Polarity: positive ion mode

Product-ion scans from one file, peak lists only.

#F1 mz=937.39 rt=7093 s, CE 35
923.71 | 7%
922.19 | 27%
921.44 | 6%
919.58 | 100%
918.98 | 22%
894.78 | 3%
875.92 | 10%
875.15 | 2%
868.00 | 15%
849.07 | 2%
847.55 | 4%
845.23 | 3%
829.85 | 3%
822.78 | 8%
780.31 | 7%
765.14 | 5%
759.74 | 2%
701.69 | 5%
591.39 | 6%
495.96 | 4%
453.73 | 2%

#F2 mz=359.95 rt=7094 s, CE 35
360.00 | 94%
355.37 | 20%
354.51 | 66%
349.78 | 28%
343.21 | 18%
342.17 | 89%
341.42 | 69%
340.79 | 19%
337.19 | 21%
336.30 | 43%
334.08 | 71%
331.72 | 20%
328.23 | 29%
325.41 | 21%
318.01 | 45%
317.01 | 39%
315.94 | 87%
314.93 | 62%
314.04 | 23%
303.18 | 24%
301.31 | 51%
299.11 | 39%
294.99 | 21%
289.92 | 18%
288.11 | 46%
287.10 | 24%
285.99 | 40%
283.93 | 23%
270.23 | 46%
256.23 | 22%
249.82 | 22%
234.08 | 100%
205.70 | 21%
203.95 | 18%
191.20 | 30%
172.97 | 22%

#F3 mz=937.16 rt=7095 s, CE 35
929.15 | 7%
925.25 | 8%
923.48 | 9%
922.25 | 12%
921.65 | 22%
920.32 | 13%
919.46 | 100%
918.43 | 23%
917.29 | 10%
915.44 | 3%
914.83 | 12%
893.39 | 3%
876.00 | 9%
872.74 | 8%
870.89 | 5%
868.94 | 5%
867.56 | 5%
861.00 | 3%
830.55 | 4%
827.81 | 3%
809.62 | 7%
780.12 | 4%
771.28 | 5%
762.32 | 6%
758.46 | 4%
755.17 | 10%
743.74 | 5%
715.80 | 6%
714.61 | 8%
710.59 | 3%
708.65 | 10%
667.07 | 4%
646.45 | 5%
601.46 | 4%
579.03 | 4%
379.87 | 11%

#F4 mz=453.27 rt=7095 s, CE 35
453.14 | 57%
442.88 | 11%
438.07 | 47%
437.33 | 22%
435.41 | 100%
434.48 | 41%
427.76 | 25%
423.63 | 9%
412.91 | 11%
411.06 | 11%
409.05 | 38%
397.34 | 38%
395.85 | 41%
389.01 | 10%
388.17 | 10%
382.44 | 12%
381.56 | 14%
380.22 | 15%
378.70 | 12%
377.83 | 9%
367.29 | 14%
364.05 | 15%
362.21 | 11%
348.12 | 11%
340.58 | 15%
331.15 | 8%
328.95 | 8%
325.34 | 12%
321.55 | 10%
319.34 | 16%
317.10 | 11%
311.70 | 13%
307.06 | 14%
288.11 | 9%
255.23 | 12%
248.92 | 8%

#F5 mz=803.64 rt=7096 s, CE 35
794.38 | 100%
791.01 | 85%
785.37 | 48%
752.88 | 11%
745.20 | 14%
739.30 | 11%
733.10 | 17%
732.09 | 17%
711.22 | 15%
677.04 | 29%
676.22 | 26%
661.43 | 34%
658.63 | 18%
656.83 | 21%
598.95 | 15%
569.59 | 9%
523.20 | 4%
475.54 | 8%
432.29 | 33%
394.27 | 8%
306.40 | 36%
304.46 | 10%

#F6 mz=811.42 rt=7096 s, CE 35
811.68 | 12%
799.41 | 21%
798.38 | 100%
796.12 | 37%
793.59 | 68%
790.14 | 93%
763.05 | 48%
746.85 | 52%
735.86 | 19%
729.78 | 36%
720.17 | 45%
712.53 | 14%
695.64 | 10%
694.93 | 19%
684.91 | 22%
683.67 | 35%
680.40 | 82%
665.64 | 7%
644.50 | 26%
629.22 | 12%
626.33 | 19%
609.30 | 26%
606.96 | 9%
569.47 | 6%
564.35 | 27%
559.44 | 8%
502.35 | 30%
467.18 | 40%
433.41 | 9%
374.14 | 3%
308.90 | 14%
265.08 | 18%
258.15 | 8%
244.26 | 13%

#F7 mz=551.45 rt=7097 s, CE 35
543.70 | 12%
542.32 | 50%
540.37 | 9%
538.04 | 22%
536.91 | 15%
536.17 | 13%
534.18 | 18%
533.28 | 100%
524.10 | 9%
509.34 | 40%
506.86 | 9%
506.24 | 16%
495.96 | 17%
494.09 | 8%
490.36 | 15%
488.54 | 11%
486.88 | 17%
484.05 | 16%
480.19 | 13%
478.93 | 15%
477.73 | 14%
472.82 | 8%
470.12 | 9%
461.17 | 9%
439.41 | 19%
437.97 | 10%
435.33 | 11%
411.24 | 8%
407.65 | 19%
403.19 | 15%
379.03 | 8%
363.23 | 11%
346.86 | 8%
299.75 | 9%
298.74 | 8%
261.96 | 13%

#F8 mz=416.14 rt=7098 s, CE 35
397.25 | 3%
295.05 | 45%
279.15 | 6%
276.96 | 20%
259.10 | 5%
251.10 | 3%
247.03 | 8%
151.04 | 5%
144.96 | 3%
132.80 | 16%
126.84 | 8%
118.91 | 100%

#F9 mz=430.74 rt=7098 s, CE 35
430.61 | 14%
421.21 | 6%
419.57 | 7%
416.57 | 5%
415.82 | 12%
413.19 | 14%
412.16 | 23%
406.47 | 10%
405.66 | 5%
402.06 | 9%
395.52 | 5%
388.41 | 9%
387.23 | 10%
386.17 | 9%
373.48 | 9%
371.23 | 7%
370.45 | 5%
368.31 | 4%
367.56 | 4%
360.81 | 25%
359.85 | 100%
358.76 | 41%
357.18 | 6%
356.17 | 6%
354.06 | 5%
351.15 | 4%
343.16 | 23%
342.06 | 39%
341.21 | 12%
320.81 | 44%
319.02 | 21%
310.10 | 22%
305.41 | 4%
287.03 | 4%
208.96 | 9%
149.00 | 3%

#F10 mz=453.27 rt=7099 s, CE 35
452.98 | 100%
446.52 | 40%
444.84 | 37%
443.17 | 17%
442.31 | 21%
439.53 | 26%
437.94 | 27%
436.41 | 25%
435.38 | 65%
434.42 | 31%
433.23 | 38%
431.11 | 27%
427.49 | 25%
425.15 | 35%
413.16 | 41%
411.75 | 69%
410.78 | 31%
409.90 | 24%
408.91 | 25%
397.91 | 39%
397.01 | 28%
393.18 | 20%
385.46 | 69%
381.65 | 30%
380.72 | 24%
379.60 | 16%
363.72 | 43%
362.67 | 21%
336.96 | 19%
331.05 | 22%
330.06 | 18%
309.33 | 17%
305.13 | 24%
289.13 | 25%
258.44 | 18%
220.73 | 16%

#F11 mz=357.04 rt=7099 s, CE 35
356.68 | 45%
354.70 | 9%
353.88 | 29%
353.14 | 10%
347.58 | 9%
344.92 | 14%
341.38 | 11%
339.15 | 18%
338.17 | 22%
333.95 | 11%
332.93 | 9%
330.90 | 11%
329.66 | 15%
327.92 | 18%
314.93 | 6%
314.07 | 8%
313.31 | 11%
303.31 | 7%
301.20 | 16%
296.86 | 8%
292.82 | 11%
291.03 | 6%
286.94 | 100%
285.92 | 23%
285.10 | 24%
284.11 | 9%
282.52 | 7%
276.90 | 9%
270.96 | 8%
270.17 | 6%
268.92 | 32%
266.95 | 10%
226.14 | 9%
219.10 | 7%
173.04 | 10%
118.89 | 7%

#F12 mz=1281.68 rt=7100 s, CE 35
1266.11 | 56%
1262.77 | 100%
1237.67 | 23%
1236.86 | 10%
1216.85 | 7%
1213.13 | 17%
1211.69 | 51%
1202.59 | 8%
1201.38 | 50%
1195.86 | 18%
1191.70 | 37%
1179.82 | 16%
1166.09 | 20%
1137.54 | 9%
1103.00 | 7%
1100.38 | 33%
1038.57 | 10%
984.39 | 21%
958.58 | 15%
948.89 | 17%
903.99 | 36%
880.08 | 39%
861.96 | 9%
835.92 | 9%
805.57 | 8%
709.40 | 9%
638.58 | 6%
593.13 | 10%
547.11 | 4%
526.51 | 10%

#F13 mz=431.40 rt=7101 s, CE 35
431.35 | 4%
425.93 | 7%
421.08 | 6%
415.52 | 8%
414.22 | 16%
413.13 | 100%
410.40 | 6%
407.71 | 18%
404.01 | 6%
390.27 | 5%
389.40 | 7%
387.37 | 6%
386.44 | 5%
376.11 | 5%
373.87 | 6%
372.24 | 5%
371.43 | 7%
367.40 | 6%
363.86 | 7%
360.93 | 71%
360.07 | 35%
358.99 | 12%
358.16 | 5%
357.48 | 9%
355.17 | 6%
354.53 | 5%
343.19 | 38%
342.33 | 12%
341.04 | 11%
328.27 | 7%
320.91 | 59%
319.94 | 5%
318.89 | 27%
311.27 | 16%
310.55 | 6%
208.89 | 8%

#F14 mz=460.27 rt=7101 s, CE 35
459.90 | 100%
456.90 | 49%
453.00 | 35%
450.99 | 63%
448.26 | 17%
446.12 | 25%
443.22 | 56%
442.15 | 68%
440.11 | 42%
435.19 | 34%
433.01 | 29%
431.99 | 17%
424.13 | 10%
423.36 | 22%
420.85 | 11%
418.95 | 14%
418.09 | 18%
416.05 | 41%
415.15 | 60%
402.16 | 10%
401.18 | 35%
395.94 | 32%
387.98 | 34%
386.33 | 20%
385.41 | 14%
378.06 | 69%
377.02 | 39%
350.09 | 21%
345.37 | 14%
317.06 | 13%
298.17 | 10%
288.97 | 12%
260.71 | 30%
258.77 | 11%
258.00 | 14%
173.04 | 17%

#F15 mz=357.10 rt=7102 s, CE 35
356.77 | 41%
353.62 | 26%
352.10 | 10%
348.02 | 18%
347.38 | 9%
345.27 | 24%
342.98 | 10%
340.94 | 8%
339.22 | 23%
338.20 | 32%
337.11 | 7%
333.95 | 20%
331.95 | 13%
329.47 | 10%
328.12 | 11%
320.42 | 7%
316.33 | 14%
313.52 | 9%
304.69 | 8%
301.20 | 16%
298.98 | 7%
297.13 | 13%
289.80 | 7%
286.94 | 100%
286.20 | 44%
285.08 | 30%
284.28 | 17%
280.23 | 24%
269.12 | 24%
267.07 | 13%
261.88 | 7%
203.14 | 8%
192.66 | 7%
177.93 | 7%
172.94 | 17%
171.90 | 8%

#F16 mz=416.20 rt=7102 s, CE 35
397.12 | 3%
295.02 | 40%
279.12 | 7%
277.00 | 18%
259.01 | 5%
251.19 | 3%
246.96 | 8%
150.97 | 5%
144.92 | 2%
132.82 | 16%
126.88 | 10%
119.84 | 3%
118.86 | 100%

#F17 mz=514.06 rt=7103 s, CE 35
495.43 | 6%
468.15 | 16%
454.19 | 4%
453.14 | 7%
437.54 | 5%
399.87 | 2%
386.93 | 5%
381.93 | 9%
379.91 | 100%
377.96 | 2%
369.89 | 3%
351.69 | 3%
347.88 | 3%
334.05 | 37%
331.97 | 7%
324.25 | 6%
319.82 | 5%
316.08 | 4%
304.05 | 19%
293.78 | 2%
289.96 | 6%
285.94 | 4%
278.06 | 6%
273.94 | 25%
262.11 | 5%
261.06 | 3%
260.09 | 8%
258.18 | 2%
248.04 | 16%
245.83 | 4%
234.06 | 3%
223.56 | 2%
205.93 | 18%
199.80 | 6%
187.88 | 3%
169.85 | 3%

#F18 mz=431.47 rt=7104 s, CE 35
422.08 | 12%
419.66 | 6%
414.18 | 22%
413.25 | 92%
410.99 | 8%
407.49 | 18%
404.76 | 6%
390.00 | 30%
389.13 | 13%
388.13 | 7%
387.20 | 8%
386.05 | 5%
376.79 | 14%
375.11 | 7%
373.27 | 13%
371.25 | 5%
369.33 | 5%
361.65 | 15%
360.74 | 64%
360.05 | 26%
358.75 | 22%
355.23 | 8%
349.94 | 6%
344.00 | 11%
343.04 | 40%
342.43 | 12%
341.20 | 12%
320.93 | 100%
319.94 | 5%
318.83 | 35%
315.22 | 6%
311.16 | 8%
303.03 | 9%
297.26 | 8%
290.17 | 6%
210.92 | 5%

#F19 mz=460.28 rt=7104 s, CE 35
455.12 | 11%
454.51 | 21%
450.96 | 36%
443.25 | 51%
442.02 | 100%
436.98 | 16%
434.97 | 17%
431.88 | 17%
431.13 | 53%
417.73 | 17%
416.30 | 34%
415.29 | 93%
407.96 | 17%
402.10 | 47%
400.05 | 30%
398.08 | 30%
393.74 | 28%
392.76 | 25%
390.17 | 11%
388.03 | 14%
382.27 | 19%
377.89 | 58%
371.77 | 25%
360.19 | 19%
352.68 | 17%
348.03 | 15%
345.24 | 45%
333.25 | 11%
327.28 | 25%
318.06 | 28%
315.04 | 18%
273.20 | 15%
249.96 | 12%
247.06 | 11%
216.03 | 11%
211.74 | 14%

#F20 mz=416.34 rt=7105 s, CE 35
398.05 | 8%
392.49 | 4%
345.92 | 5%
328.07 | 3%
296.09 | 25%
295.04 | 29%
280.11 | 5%
279.21 | 5%
277.96 | 8%
277.00 | 13%
260.04 | 4%
258.96 | 3%
252.15 | 2%
247.92 | 4%
247.01 | 7%
217.05 | 2%
150.97 | 4%
144.85 | 3%
133.83 | 8%
132.90 | 17%
127.82 | 3%
126.83 | 11%
119.91 | 51%
118.87 | 100%

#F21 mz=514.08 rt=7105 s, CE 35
496.31 | 6%
495.18 | 6%
468.11 | 18%
453.24 | 11%
437.77 | 9%
399.78 | 7%
386.98 | 6%
382.18 | 8%
381.50 | 5%
380.12 | 100%
379.45 | 21%
378.06 | 4%
370.09 | 4%
347.97 | 5%
334.21 | 38%
333.55 | 16%
332.11 | 5%
331.44 | 4%
324.00 | 11%
321.74 | 5%
319.89 | 5%
316.06 | 5%
313.95 | 3%
304.08 | 25%
290.10 | 9%
286.01 | 8%
277.93 | 7%
274.12 | 40%
262.09 | 9%
261.03 | 9%
259.98 | 14%
258.03 | 4%
247.91 | 23%
245.90 | 7%
205.88 | 25%
199.95 | 7%

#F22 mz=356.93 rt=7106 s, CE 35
356.78 | 15%
354.92 | 8%
353.45 | 9%
347.64 | 5%
344.74 | 18%
342.64 | 5%
340.87 | 5%
339.20 | 11%
338.25 | 24%
333.08 | 10%
327.97 | 5%
316.26 | 8%
315.24 | 5%
314.30 | 10%
312.86 | 7%
312.04 | 7%
308.59 | 6%
301.08 | 8%
300.02 | 4%
298.03 | 7%
297.03 | 4%
296.13 | 23%
292.11 | 5%
290.32 | 7%
286.91 | 39%
285.94 | 100%
284.86 | 45%
282.33 | 4%
270.99 | 6%
270.10 | 6%
269.07 | 16%
268.04 | 29%
266.97 | 19%
264.07 | 5%
240.93 | 6%
134.87 | 4%

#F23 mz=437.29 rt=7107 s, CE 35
377.25 | 4%
304.28 | 3%
303.14 | 100%
259.16 | 2%
231.13 | 3%
229.01 | 2%

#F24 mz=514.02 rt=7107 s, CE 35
495.41 | 7%
472.01 | 3%
468.24 | 19%
454.31 | 4%
453.18 | 13%
437.82 | 8%
399.56 | 4%
386.85 | 7%
381.92 | 10%
379.93 | 100%
377.63 | 5%
370.04 | 4%
352.10 | 5%
348.05 | 6%
333.98 | 45%
333.35 | 4%
331.42 | 4%
324.08 | 7%
319.86 | 3%
316.11 | 3%
304.08 | 16%
289.93 | 9%
286.10 | 8%
277.85 | 7%
274.00 | 33%
262.05 | 6%
261.05 | 7%
259.98 | 13%
258.14 | 3%
248.08 | 26%
245.99 | 5%
244.10 | 3%
234.04 | 3%
205.92 | 22%
199.90 | 6%
188.00 | 3%

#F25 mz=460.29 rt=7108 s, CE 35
460.04 | 17%
450.86 | 21%
446.38 | 17%
443.49 | 61%
441.93 | 91%
440.01 | 9%
436.86 | 10%
435.48 | 13%
431.61 | 17%
418.59 | 9%
417.18 | 10%
415.37 | 100%
411.17 | 11%
405.78 | 11%
402.93 | 21%
397.01 | 8%
386.40 | 27%
378.19 | 11%
373.85 | 16%
370.06 | 9%
350.29 | 9%
345.38 | 57%
342.77 | 9%
333.93 | 8%
333.09 | 14%
332.34 | 19%
328.78 | 13%
325.99 | 14%
322.72 | 18%
316.89 | 9%
296.00 | 8%
295.21 | 16%
282.06 | 14%
264.12 | 12%
191.89 | 9%
175.22 | 15%

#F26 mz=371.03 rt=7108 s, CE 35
370.77 | 100%
366.12 | 12%
362.23 | 18%
361.41 | 42%
355.23 | 39%
353.21 | 67%
352.25 | 67%
350.84 | 13%
347.74 | 25%
345.89 | 13%
344.92 | 31%
342.98 | 25%
334.21 | 35%
329.89 | 19%
329.25 | 22%
328.24 | 63%
327.13 | 43%
320.45 | 10%
317.08 | 12%
314.60 | 24%
311.25 | 12%
308.41 | 18%
306.24 | 14%
300.93 | 30%
298.71 | 27%
297.13 | 32%
286.92 | 13%
283.78 | 15%
283.11 | 12%
278.16 | 13%
239.76 | 15%
238.07 | 11%
198.97 | 13%
197.08 | 10%
158.11 | 11%
129.00 | 14%

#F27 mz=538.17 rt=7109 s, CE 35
520.96 | 54%
519.89 | 100%
519.29 | 10%
416.95 | 5%
416.19 | 5%
415.17 | 3%
300.69 | 21%
299.85 | 32%
298.74 | 46%
283.08 | 18%
282.04 | 26%
281.08 | 30%
238.64 | 2%
221.11 | 2%

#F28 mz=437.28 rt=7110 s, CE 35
377.23 | 3%
304.22 | 2%
303.09 | 100%
259.22 | 3%
231.07 | 3%
229.05 | 2%

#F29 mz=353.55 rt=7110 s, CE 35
353.76 | 28%
351.62 | 8%
347.33 | 24%
343.82 | 9%
341.89 | 9%
336.26 | 25%
335.16 | 44%
329.91 | 100%
327.76 | 7%
326.32 | 13%
312.90 | 18%
311.88 | 32%
310.87 | 24%
308.84 | 16%
296.91 | 11%
295.04 | 7%
294.09 | 13%
291.25 | 7%
290.44 | 13%
286.19 | 6%
284.78 | 6%
283.25 | 19%
282.55 | 16%
279.03 | 19%
277.04 | 9%
274.99 | 7%
265.81 | 7%
265.16 | 8%
244.52 | 13%
231.10 | 14%
224.80 | 7%
224.13 | 7%
222.81 | 8%
217.02 | 7%
208.75 | 8%
187.14 | 7%

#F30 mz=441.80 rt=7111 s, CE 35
441.90 | 27%
439.80 | 8%
439.10 | 10%
431.83 | 15%
430.80 | 12%
426.94 | 20%
425.15 | 10%
423.50 | 49%
421.23 | 9%
418.08 | 11%
414.94 | 8%
409.16 | 19%
405.03 | 9%
403.75 | 81%
400.27 | 14%
398.93 | 10%
397.97 | 21%
397.36 | 9%
386.90 | 11%
385.78 | 100%
383.50 | 24%
379.79 | 7%
378.31 | 10%
374.57 | 39%
371.48 | 17%
368.50 | 17%
367.49 | 23%
365.70 | 13%
352.23 | 13%
315.23 | 24%
307.49 | 15%
305.99 | 15%
298.21 | 17%
254.33 | 8%
251.87 | 9%
231.07 | 11%

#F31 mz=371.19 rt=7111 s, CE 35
370.84 | 43%
365.95 | 31%
363.78 | 16%
362.59 | 17%
361.67 | 13%
358.79 | 26%
355.85 | 11%
354.83 | 82%
353.28 | 100%
351.03 | 26%
347.88 | 46%
347.28 | 35%
344.88 | 18%
343.03 | 18%
334.00 | 12%
330.84 | 15%
330.16 | 13%
329.38 | 50%
327.10 | 58%
314.89 | 50%
311.81 | 16%
307.08 | 12%
301.02 | 20%
298.13 | 29%
296.79 | 38%
295.40 | 29%
289.01 | 12%
285.88 | 12%
281.88 | 12%
281.25 | 18%
279.16 | 16%
259.04 | 22%
244.80 | 19%
242.94 | 13%
225.98 | 16%
129.03 | 14%

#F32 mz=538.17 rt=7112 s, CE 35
521.00 | 39%
519.95 | 100%
417.07 | 4%
416.11 | 6%
359.64 | 2%
300.82 | 17%
299.87 | 36%
298.76 | 31%
298.00 | 2%
283.11 | 11%
282.02 | 24%
281.16 | 25%

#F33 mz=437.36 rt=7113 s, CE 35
377.27 | 3%
304.22 | 4%
303.14 | 100%
259.10 | 3%
231.11 | 2%

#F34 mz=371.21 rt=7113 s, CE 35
371.01 | 68%
368.07 | 51%
365.63 | 32%
362.91 | 14%
362.02 | 24%
360.78 | 15%
358.92 | 15%
355.27 | 69%
353.13 | 100%
348.73 | 11%
347.90 | 49%
344.96 | 18%
342.93 | 13%
338.80 | 22%
329.30 | 37%
327.92 | 31%
327.21 | 11%
325.81 | 13%
316.02 | 14%
313.21 | 14%
311.12 | 12%
306.85 | 14%
305.82 | 28%
303.68 | 28%
301.46 | 21%
300.68 | 24%
299.94 | 11%
298.98 | 10%
296.98 | 16%
291.92 | 10%
288.57 | 23%
283.30 | 19%
278.95 | 25%
261.21 | 13%
259.09 | 16%
231.14 | 14%

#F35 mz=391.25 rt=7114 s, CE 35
391.16 | 37%
386.49 | 21%
385.77 | 35%
381.12 | 49%
379.59 | 22%
373.98 | 31%
372.98 | 100%
370.91 | 16%
368.81 | 15%
367.97 | 23%
367.35 | 22%
364.89 | 27%
363.75 | 15%
362.88 | 34%
350.05 | 53%
348.97 | 15%
347.88 | 21%
347.08 | 39%
346.23 | 24%
332.25 | 36%
331.06 | 15%
328.48 | 15%
326.89 | 25%
325.86 | 22%
322.22 | 15%
321.23 | 21%
319.59 | 21%
318.92 | 21%
317.59 | 16%
314.70 | 15%
304.12 | 15%
298.87 | 16%
277.56 | 36%
271.29 | 42%
262.92 | 32%
234.18 | 23%

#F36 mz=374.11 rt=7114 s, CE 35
364.29 | 17%
361.63 | 21%
356.08 | 100%
355.29 | 19%
350.65 | 68%
350.02 | 32%
339.66 | 14%
338.51 | 15%
333.92 | 17%
331.93 | 13%
330.79 | 19%
329.84 | 53%
318.04 | 32%
317.00 | 21%
315.28 | 30%
314.14 | 24%
313.32 | 25%
312.47 | 15%
310.68 | 13%
308.35 | 29%
303.45 | 20%
302.24 | 43%
300.03 | 14%
297.52 | 21%
295.95 | 13%
286.87 | 20%
281.22 | 18%
280.19 | 14%
261.01 | 15%
253.18 | 14%
247.04 | 15%
243.39 | 21%
240.32 | 28%
238.70 | 32%
234.16 | 13%
227.00 | 16%

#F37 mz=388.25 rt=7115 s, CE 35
387.93 | 49%
385.90 | 41%
379.23 | 22%
377.79 | 25%
376.65 | 26%
371.33 | 22%
370.21 | 100%
367.25 | 13%
365.98 | 19%
362.86 | 26%
361.84 | 13%
359.90 | 21%
357.95 | 22%
347.21 | 27%
345.86 | 30%
344.86 | 22%
343.94 | 43%
342.31 | 15%
332.26 | 43%
330.99 | 16%
329.33 | 44%
327.93 | 15%
326.10 | 38%
320.63 | 23%
318.11 | 16%
317.09 | 21%
316.24 | 18%
313.91 | 58%
272.28 | 18%
271.23 | 15%
270.13 | 30%
261.91 | 13%
261.06 | 26%
244.27 | 21%
178.27 | 15%
173.37 | 18%

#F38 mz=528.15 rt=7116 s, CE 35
527.84 | 3%
518.79 | 3%
513.18 | 3%
510.19 | 6%
509.15 | 4%
484.72 | 3%
468.88 | 2%
468.14 | 100%
438.01 | 3%
406.90 | 3%
393.98 | 90%
392.07 | 2%
383.94 | 11%
382.00 | 9%
363.69 | 3%
361.84 | 8%
348.15 | 2%
334.12 | 12%
333.51 | 4%
324.09 | 8%
303.57 | 2%
274.18 | 3%
259.72 | 11%
247.93 | 2%
230.01 | 6%

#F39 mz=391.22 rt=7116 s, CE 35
385.67 | 24%
382.23 | 24%
381.57 | 21%
379.85 | 24%
376.97 | 18%
375.94 | 30%
373.76 | 38%
372.93 | 100%
367.93 | 16%
366.63 | 19%
364.27 | 37%
362.94 | 19%
360.81 | 23%
349.88 | 45%
347.87 | 23%
347.16 | 25%
346.33 | 47%
335.28 | 32%
333.04 | 31%
331.16 | 22%
329.76 | 28%
327.10 | 24%
326.40 | 17%
323.19 | 31%
319.97 | 41%
319.27 | 42%
318.23 | 35%
317.53 | 32%
309.21 | 14%
300.95 | 22%
279.02 | 14%
275.02 | 15%
270.37 | 20%
264.79 | 13%
260.79 | 20%
255.99 | 16%

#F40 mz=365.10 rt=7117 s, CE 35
365.23 | 44%
362.92 | 17%
354.81 | 12%
354.12 | 10%
348.22 | 10%
347.24 | 100%
346.36 | 58%
344.55 | 11%
342.07 | 14%
341.30 | 35%
338.62 | 22%
337.22 | 11%
335.98 | 15%
327.14 | 14%
326.44 | 18%
323.88 | 20%
321.78 | 40%
320.89 | 79%
319.74 | 11%
311.03 | 14%
309.19 | 20%
308.41 | 16%
307.15 | 24%
295.95 | 15%
294.94 | 16%
292.91 | 38%
285.81 | 22%
277.76 | 20%
276.86 | 41%
274.84 | 10%
261.42 | 12%
251.99 | 12%
244.93 | 20%
238.09 | 26%
227.26 | 11%
207.10 | 13%
